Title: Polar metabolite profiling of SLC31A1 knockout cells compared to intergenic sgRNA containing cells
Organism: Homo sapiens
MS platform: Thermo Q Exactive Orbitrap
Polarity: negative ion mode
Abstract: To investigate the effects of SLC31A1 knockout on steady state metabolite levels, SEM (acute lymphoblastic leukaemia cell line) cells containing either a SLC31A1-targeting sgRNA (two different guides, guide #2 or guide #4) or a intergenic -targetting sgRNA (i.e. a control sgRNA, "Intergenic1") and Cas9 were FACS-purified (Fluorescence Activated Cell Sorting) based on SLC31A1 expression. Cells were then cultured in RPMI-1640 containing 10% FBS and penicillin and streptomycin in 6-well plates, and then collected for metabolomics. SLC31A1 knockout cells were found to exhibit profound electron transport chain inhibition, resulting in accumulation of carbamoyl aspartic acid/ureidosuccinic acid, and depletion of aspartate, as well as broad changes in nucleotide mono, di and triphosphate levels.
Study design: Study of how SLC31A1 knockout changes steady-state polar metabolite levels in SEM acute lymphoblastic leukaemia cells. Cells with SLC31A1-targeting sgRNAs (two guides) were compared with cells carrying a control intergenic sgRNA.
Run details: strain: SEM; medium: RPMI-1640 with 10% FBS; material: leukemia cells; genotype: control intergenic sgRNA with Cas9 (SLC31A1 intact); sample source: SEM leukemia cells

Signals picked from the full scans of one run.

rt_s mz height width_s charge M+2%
100 686.425 3.2e5 6 - -
100 327.164 3.1e5 13 - -
100 806.560 2.8e5 17 - -
101 821.579 1.7e6 28 1 -
101 819.563 5.2e5 20 - -
101 312.973 5.0e5 7 - -
101 871.596 4.3e5 25 - -
101 764.212 3.9e5 7 - -
101 768.557 3.5e5 22 - -
101 341.180 2.7e5 7 - -
101 328.184 2.4e5 15 - -
102 447.134 1.6e6 13 - -
102 309.153 1.1e6 14 - -
102 798.254 7.6e5 10 1 -
102 241.217 3.8e5 11 - -
102 153.946 3.7e5 11 - -
102 388.061 3.2e5 11 - -
102 279.233 2.7e5 14 - -
103 244.008 1.3e6 11 - -
103 365.989 1.0e6 13 - -
103 305.019 8.9e5 11 - -
103 295.137 8.0e5 10 - -
103 334.001 7.4e5 13 - -
103 94.753 6.9e5 13 - -
103 422.765 6.8e5 15 - -
103 337.012 6.5e5 14 - -
103 283.137 6.5e5 10 - -
103 323.169 6.4e5 15 - -
103 382.998 6.1e5 13 - -
103 154.995 5.6e5 10 - -
103 218.986 5.5e5 7 - -
103 363.978 5.5e5 13 - -
103 309.985 5.4e5 11 - -
103 110.991 5.1e5 17 - -
103 135.986 4.9e5 15 - -
103 316.011 4.7e5 15 - -
103 150.014 4.3e5 11 - -
103 325.148 4.1e5 8 - -
103 229.986 3.6e5 13 - -
103 300.152 3.5e5 13 - -
103 486.940 3.3e5 14 - -
103 81.800 1.8e5 7 - -
105 94.114 2.0e6 11 - -
105 224.002 1.6e6 14 - -
105 168.966 1.5e6 11 - -
105 420.033 1.3e6 14 1 -
105 391.024 1.1e6 10 - -
105 151.981 1.0e6 13 - -
105 185.969 7.9e5 14 - -
105 94.226 7.0e5 5 - -
105 423.226 6.7e5 15 - -
105 94.113 6.4e5 11 - -
105 122.991 6.3e5 14 - -
105 105.751 5.6e5 13 - -
105 230.994 5.6e5 9 - -
105 289.023 5.0e5 9 - -
105 289.980 4.2e5 8 - -
105 341.060 4.1e5 11 - -
105 81.689 3.6e5 11 - -
105 244.018 3.5e5 9 - -
105 288.016 3.3e5 11 - -
105 106.995 3.1e5 16 - -
105 81.688 2.7e5 9 - -
105 723.520 2.4e5 25 - -
105 87.045 2.1e5 16 - -
106 408.980 2.2e6 13 1 31
106 259.984 1.5e6 13 - -
106 248.080 8.8e5 7 - -
106 290.990 8.8e5 10 - -
106 366.982 8.1e5 9 - -
106 269.248 4.9e5 16 - -
106 764.569 4.9e5 28 1 -
106 528.272 4.6e5 23 - -
106 182.028 4.2e5 14 - -
106 422.771 4.1e5 8 - -
106 872.607 3.9e5 20 - -
106 225.010 3.7e5 10 - -
106 448.137 3.6e5 15 - -
106 214.000 3.5e5 14 - -
106 277.975 2.6e5 11 - -
106 154.984 2.6e5 11 - -
107 832.988 8.8e5 9 1 -
107 763.209 8.6e5 13 - -
107 179.017 8.5e5 10 - -
107 815.032 7.8e5 10 1 -
107 878.978 7.7e5 13 1 -
107 152.985 6.8e5 11 - -
107 154.996 6.4e5 9 - -
107 379.209 4.6e5 13 - -
107 485.992 4.5e5 28 - -
107 506.977 3.6e5 13 - -
107 278.983 3.6e5 7 - -
107 80.131 3.1e5 9 - -
107 225.928 3.1e5 14 - -
107 321.002 3.0e5 15 - -
107 861.619 2.9e5 16 - -
107 233.155 2.8e5 13 - -
107 307.137 2.8e5 10 - -
107 255.226 2.7e5 6 - -
107 154.962 2.6e5 11 - -
